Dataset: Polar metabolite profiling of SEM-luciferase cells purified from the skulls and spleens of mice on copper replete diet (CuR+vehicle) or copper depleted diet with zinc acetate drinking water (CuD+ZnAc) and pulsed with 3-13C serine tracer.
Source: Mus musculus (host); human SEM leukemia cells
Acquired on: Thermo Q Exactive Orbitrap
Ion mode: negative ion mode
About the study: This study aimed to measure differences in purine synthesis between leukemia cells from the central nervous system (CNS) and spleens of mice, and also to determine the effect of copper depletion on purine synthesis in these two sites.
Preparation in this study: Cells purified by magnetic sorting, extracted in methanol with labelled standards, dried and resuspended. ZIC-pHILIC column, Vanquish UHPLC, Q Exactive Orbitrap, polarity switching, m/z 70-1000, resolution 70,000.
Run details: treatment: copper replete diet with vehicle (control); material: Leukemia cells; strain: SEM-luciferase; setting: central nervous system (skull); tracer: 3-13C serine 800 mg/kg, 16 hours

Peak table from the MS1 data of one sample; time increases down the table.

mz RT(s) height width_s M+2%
145.087 131 5.7e5 10 -
256.156 131 5.4e5 11 -
187.008 131 5.0e5 8 -
187.098 131 4.7e5 20 -
662.225 131 4.6e5 8 -
209.010 131 4.2e5 8 -
185.028 131 4.2e5 14 -
199.098 131 4.0e5 29 -
123.902 131 3.7e5 32 -
130.096 131 3.0e5 8 -
141.092 131 2.8e5 18 -
263.151 131 2.7e5 5 -
71.889 131 2.7e5 14 -
340.189 131 2.6e5 5 -
648.985 132 1.6e6 29 -
173.119 132 1.3e6 10 -
157.087 132 1.1e6 16 -
531.088 132 4.8e5 7 -
170.119 132 3.4e5 21 -
229.987 132 3.4e5 10 -
245.040 132 3.3e5 33 -
215.093 132 3.2e5 11 -
154.088 132 2.7e5 11 -
153.023 133 9.9e5 10 -
243.161 133 7.5e5 7 -
149.061 133 3.9e5 10 -
133.017 133 3.5e5 7 -
149.994 133 3.2e5 11 -
182.038 133 3.0e5 10 -
212.166 133 2.8e5 15 -
598.237 133 2.4e5 15 -
129.056 134 3.1e6 13 -
107.037 134 2.4e6 6 -
132.057 134 1.4e6 7 -
121.052 134 1.3e6 5 -
163.063 134 1.2e6 7 -
145.052 134 1.0e6 8 -
171.068 134 9.4e5 8 -
122.036 134 8.8e5 5 -
133.052 134 7.6e5 7 -
236.093 134 7.3e5 9 -
118.041 134 6.0e5 9 -
704.001 134 5.5e5 8 -
130.041 134 4.5e5 5 -
189.079 134 4.2e5 9 -
155.072 134 3.4e5 29 -
120.057 134 3.2e5 8 -
200.130 134 3.2e5 17 -
213.078 134 2.9e5 11 -
277.030 135 4.2e6 13 -
135.057 135 2.9e6 14 -
279.993 135 2.2e6 11 -
207.013 135 9.4e5 20 -
176.036 135 6.2e5 11 -
175.063 135 5.2e5 9 -
867.565 135 3.2e5 20 -
165.067 135 2.7e5 8 -
126.996 137 3.1e6 10 -
197.013 137 2.7e6 9 -
128.993 137 1.0e6 11 -
199.010 137 9.0e5 8 -
423.967 137 8.0e5 10 -
125.988 137 6.6e5 13 -
129.039 137 3.2e5 10 -
503.983 138 4.0e6 14 10
168.013 138 7.3e5 22 -
197.083 138 4.1e5 16 -
623.983 138 3.9e5 9 -
149.994 139 4.9e5 10 -
135.046 139 3.9e5 31 -
211.135 139 2.9e5 8 -
137.061 139 2.9e5 11 -
241.120 140 1.4e6 15 -
185.082 140 6.3e5 23 -
465.110 140 3.5e5 10 -
887.564 140 3.4e5 11 -
232.025 140 2.8e5 11 -
71.014 140 2.4e5 10 -
192.067 141 5.3e5 17 -
132.930 141 2.6e5 8 -
468.955 142 1.3e6 17 -
137.025 142 9.2e5 17 -
133.017 142 5.3e5 10 -
185.987 142 3.8e5 21 -
165.056 142 3.6e5 13 -
194.083 142 3.3e5 14 -
169.985 142 3.1e5 7 -
95.986 142 2.9e5 24 -
116.014 142 2.8e5 17 -
421.228 142 2.7e5 8 -
146.025 142 2.6e5 6 -
78.011 142 2.5e5 7 -
381.982 143 1.4e6 15 -
178.986 143 1.2e6 24 -
152.036 143 3.5e5 41 -
364.062 143 3.4e5 14 -
752.561 143 2.0e5 16 -
159.103 145 7.3e5 16 -
182.987 145 5.1e5 15 -
239.130 145 3.3e5 6 -
127.077 145 2.8e5 29 -
172.992 145 2.7e5 6 -
151.041 146 9.1e5 11 -
896.607 146 4.0e5 32 -
309.154 146 2.4e5 7 -
101.061 147 1.3e6 18 -
169.088 147 3.9e5 37 -
261.938 148 2.2e6 14 -
407.003 148 9.9e5 18 -
165.989 148 4.1e5 21 -
747.523 148 3.7e5 14 -
220.066 148 3.0e5 11 -
139.939 148 2.8e5 17 -
743.547 148 2.7e5 15 -
126.012 149 3.2e6 11 -
143.072 149 6.6e5 25 -
131.072 149 6.5e5 26 -
179.003 149 5.9e5 15 -
187.062 149 4.8e5 7 -
148.988 149 4.3e5 7 -
108.022 149 3.7e5 17 -
883.540 149 3.2e5 10 -
101.036 149 3.2e5 105 -
129.039 149 2.4e5 10 -
190.055 150 3.2e6 17 -
121.030 150 3.2e6 5 -
178.052 150 9.7e5 11 -
188.093 150 9.3e5 18 -
148.999 150 5.1e5 16 -
71.890 150 4.0e5 9 -
139.007 150 3.8e5 10 -
316.012 150 3.2e5 17 -
289.981 150 2.9e5 7 -
199.134 150 2.7e5 7 -
164.997 150 2.7e5 9 -
179.011 150 2.2e5 18 -
115.040 152 1.5e6 14 -
128.009 152 9.2e5 11 -
649.989 152 6.4e5 10 -
149.994 152 6.0e5 7 -
150.998 152 3.8e5 25 -
173.083 152 3.5e5 17 -
856.613 152 3.3e5 18 -
341.207 152 2.5e5 9 -
179.001 153 1.7e6 31 -
91.022 153 1.2e6 10 -
149.001 153 7.3e5 16 -
151.998 153 6.5e5 31 -
162.993 153 5.7e5 33 -
455.973 153 3.8e5 8 -
224.003 153 2.6e5 7 -
456.975 153 2.6e5 6 -
393.024 153 2.5e5 7 -
549.961 154 6.5e5 10 -
446.940 154 4.4e5 17 -
277.182 154 3.8e5 13 -
185.155 154 3.0e5 10 -
397.948 155 3.7e6 20 -
186.114 155 1.1e6 18 -
413.943 155 9.2e5 26 -
415.009 155 6.0e5 20 -
384.964 155 5.9e5 8 -
151.001 155 3.7e5 18 -
199.962 155 3.5e5 11 -
310.004 155 3.1e5 10 -
149.994 156 4.6e5 6 -
178.929 156 4.2e5 8 -
153.991 156 3.5e5 11 -
84.009 156 3.3e5 18 -
129.031 156 2.6e5 23 -
135.030 158 1.3e6 65 -
158.127 158 3.5e5 6 -
590.961 158 3.2e5 7 -
209.003 160 3.4e6 8 -
138.002 160 3.2e6 6 -
83.014 160 2.9e6 8 -
120.009 160 2.1e6 42 -
157.052 160 1.7e6 17 -
163.063 160 1.7e6 16 -
179.989 160 1.4e6 37 -
172.958 160 1.2e6 13 -
121.983 160 1.0e6 41 -
135.003 160 9.5e5 18 -
200.003 160 9.0e5 20 -
368.967 160 7.8e5 14 -
244.946 160 7.6e5 15 -
120.057 160 7.4e5 6 -
364.992 160 6.4e5 14 -
163.986 160 5.9e5 22 -
521.993 160 5.8e5 7 -
194.988 160 5.1e5 20 -
457.055 160 4.8e5 9 -
158.083 160 4.7e5 17 -
154.967 160 4.5e5 6 -
241.085 160 3.7e5 15 -
399.944 161 4.9e5 17 -
176.039 162 6.8e5 14 -
178.981 162 6.8e5 21 -
647.251 162 3.3e5 7 -
442.934 163 1.4e6 17 -
177.997 163 7.5e5 20 -
170.010 163 7.0e5 9 -
193.992 163 6.0e5 20 -
223.981 163 5.7e5 32 -
225.982 163 4.5e5 28 -
179.977 164 6.4e5 29 -
462.902 164 6.2e5 15 -
148.988 164 5.5e5 10 -
260.923 165 3.3e6 18 -
117.056 165 1.6e6 20 -
392.987 165 1.1e6 16 -
178.984 166 1.9e6 24 -
179.992 166 1.7e6 47 -
181.992 166 1.6e6 38 -
96.999 166 1.2e6 22 -
165.997 166 1.0e6 26 -
81.988 166 7.8e5 8 -
301.996 166 6.0e5 13 -
100.953 166 5.4e5 8 -
178.928 166 5.0e5 13 -
173.018 166 4.7e5 32 -
490.883 168 4.2e6 7 -
107.037 168 3.4e6 7 -
168.967 168 2.6e6 16 -
216.934 168 2.2e6 16 -
171.068 168 2.2e6 7 -
454.970 168 2.1e6 6 -
132.057 168 2.1e6 9 -
138.002 168 2.1e6 8 -
287.998 168 1.7e6 10 -
145.052 168 1.7e6 7 -
414.921 168 1.5e6 16 -
134.036 168 1.1e6 10 -
183.067 168 1.1e6 11 -
123.015 168 9.8e5 11 -
137.036 168 9.2e5 23 -
121.041 168 8.6e5 13 -
154.995 168 8.1e5 8 -
137.998 168 7.7e5 32 -
122.003 168 7.6e5 39 -
221.023 168 6.9e5 33 -
127.964 168 6.9e5 10 -
154.010 168 6.6e5 6 -
123.991 168 6.6e5 8 -
194.007 168 5.2e5 14 -
261.959 169 4.0e6 21 -
430.929 169 2.9e6 16 -
426.963 169 2.5e6 11 -
109.987 169 1.2e6 19 -
126.990 169 8.9e5 9 -
263.955 169 8.1e5 8 -
488.912 169 7.8e5 9 -
105.976 169 7.0e5 13 -
113.025 169 3.8e5 23 -
125.012 170 1.5e6 17 -
106.736 170 8.7e5 10 -
448.920 171 4.0e6 11 -
150.986 171 3.8e6 19 -
144.959 171 3.3e6 24 -
110.995 171 1.9e6 11 -
116.964 171 1.8e6 14 -
143.959 171 1.8e6 14 -
130.932 171 1.3e6 10 -
127.976 171 1.2e6 8 -
404.930 171 1.2e6 9 -
383.966 171 1.1e6 8 -
107.014 171 9.2e5 13 -
87.045 171 8.5e5 16 -
187.965 171 7.4e5 7 -
127.981 171 7.2e5 8 -
115.956 171 6.4e5 8 -
165.989 171 6.0e5 17 -
322.981 172 1.3e6 24 -
85.005 172 1.1e6 8 -
854.889 173 3.6e6 15 -
109.983 173 3.0e6 59 -
108.009 173 9.5e5 11 -
230.963 173 8.0e5 11 -
84.992 173 7.4e5 8 -
290.958 174 1.7e6 18 -
382.974 174 1.6e6 13 -
293.953 174 1.0e6 14 -
95.014 176 3.9e6 19 -
138.969 176 3.4e6 34 -
139.964 176 2.2e6 18 -
291.950 176 1.9e6 15 -
167.959 176 1.0e6 14 -
141.956 177 4.2e6 24 -
190.970 177 2.2e6 7 -
155.963 177 2.0e6 18 -
372.958 177 1.7e6 5 -
231.955 177 1.5e6 13 -
79.019 177 1.4e6 18 -
618.958 178 3.6e6 60 -
84.976 178 3.3e6 18 -
105.022 178 2.3e6 22 -
302.968 178 2.1e6 21 -
170.980 178 1.7e6 15 -
80.981 178 1.7e6 16 -
199.949 179 2.5e6 19 -
170.992 179 2.0e6 11 -
137.978 179 1.5e6 22 -
183.971 179 1.4e6 18 -
83.991 179 1.3e6 17 -
844.898 180 3.1e6 15 -
153.989 180 2.7e6 8 -
111.986 181 3.4e6 89 -
233.977 181 3.4e6 9 -
187.949 181 2.3e6 23 -
137.008 181 1.9e6 24 -
151.994 183 1.4e6 8 -
185.961 184 3.0e6 28 -
78.906 184 1.6e6 15 -
92.998 185 3.7e6 41 -
139.023 186 3.6e6 15 -
814.921 186 2.7e6 15 -
293.177 186 2.1e6 7 -
178.988 187 2.3e6 16 -
305.979 187 2.1e6 6 -
813.927 189 4.2e6 24 -
170.991 189 2.8e6 8 -
199.991 191 2.3e6 17 -
395.180 192 3.8e6 25 -
229.017 192 3.1e6 25 -
138.991 192 3.0e6 16 -
111.991 192 2.2e6 24 -
259.971 193 4.1e6 16 -
218.104 193 3.1e6 21 -
228.008 194 3.1e6 53 -
94.996 195 3.5e6 31 -
220.974 195 2.9e6 36 -
91.717 195 2.6e6 25 -
198.986 195 2.3e6 18 -
230.995 195 2.0e6 11 -
263.973 195 1.9e6 14 -
394.925 196 3.2e6 26 -
259.964 196 2.9e6 39 -
202.014 196 2.0e6 14 -
98.991 197 3.5e6 76 -
139.982 199 3.5e6 28 -
243.986 200 2.8e6 9 -
147.015 201 3.1e6 16 -
170.980 201 2.2e6 20 -
154.004 202 3.3e6 15 -
176.984 202 2.9e6 39 -
215.988 202 2.5e6 9 -
124.987 203 3.7e6 41 -
140.991 203 2.9e6 33 -
91.717 204 3.6e6 56 -
395.009 205 3.4e6 7 -
154.994 205 2.6e6 7 -
173.007 207 3.8e6 45 -
241.975 208 3.7e6 11 -
395.173 209 3.7e6 30 -
126.986 211 4.0e6 47 -
219.983 211 3.3e6 32 -
154.997 212 4.0e6 44 -
823.918 212 2.6e6 10 -
184.023 215 4.1e6 26 -
141.985 215 3.5e6 29 -
192.979 215 2.9e6 47 -
176.018 215 2.1e6 10 -
178.988 216 3.9e6 33 -
189.980 217 3.5e6 45 -
138.969 217 2.2e6 11 -
92.998 218 3.2e6 40 -
156.002 218 3.1e6 46 -
214.996 218 3.0e6 45 -
201.997 218 2.8e6 50 -
170.992 219 2.9e6 36 -
220.974 222 2.6e6 17 -
218.975 223 2.0e6 13 -
126.986 225 3.8e6 22 -
94.996 227 2.8e6 29 -
229.017 228 2.9e6 46 -
88.107 230 3.2e6 76 -
263.973 230 2.2e6 13 -
422.998 231 1.9e6 7 -
151.994 232 3.0e6 7 -
219.983 232 2.7e6 14 -
259.964 234 2.8e6 26 -
141.985 236 1.8e6 18 -
176.984 238 3.6e6 28 -
109.983 238 2.3e6 9 -
382.966 239 3.5e6 18 -
194.012 240 3.3e6 30 -
394.910 240 3.0e6 15 -
140.990 242 2.7e6 11 -
490.152 242 2.6e6 5 -
217.982 243 3.0e6 13 -
78.906 243 2.3e6 76 -
123.009 246 2.0e6 11 -
395.016 247 3.2e6 7 -
259.971 247 3.2e6 13 -
192.979 247 2.7e6 13 -
311.170 247 2.3e6 9 -
258.016 248 2.6e6 14 -
94.996 251 2.8e6 22 -
84.975 251 2.1e6 18 -
109.983 251 2.1e6 14 -
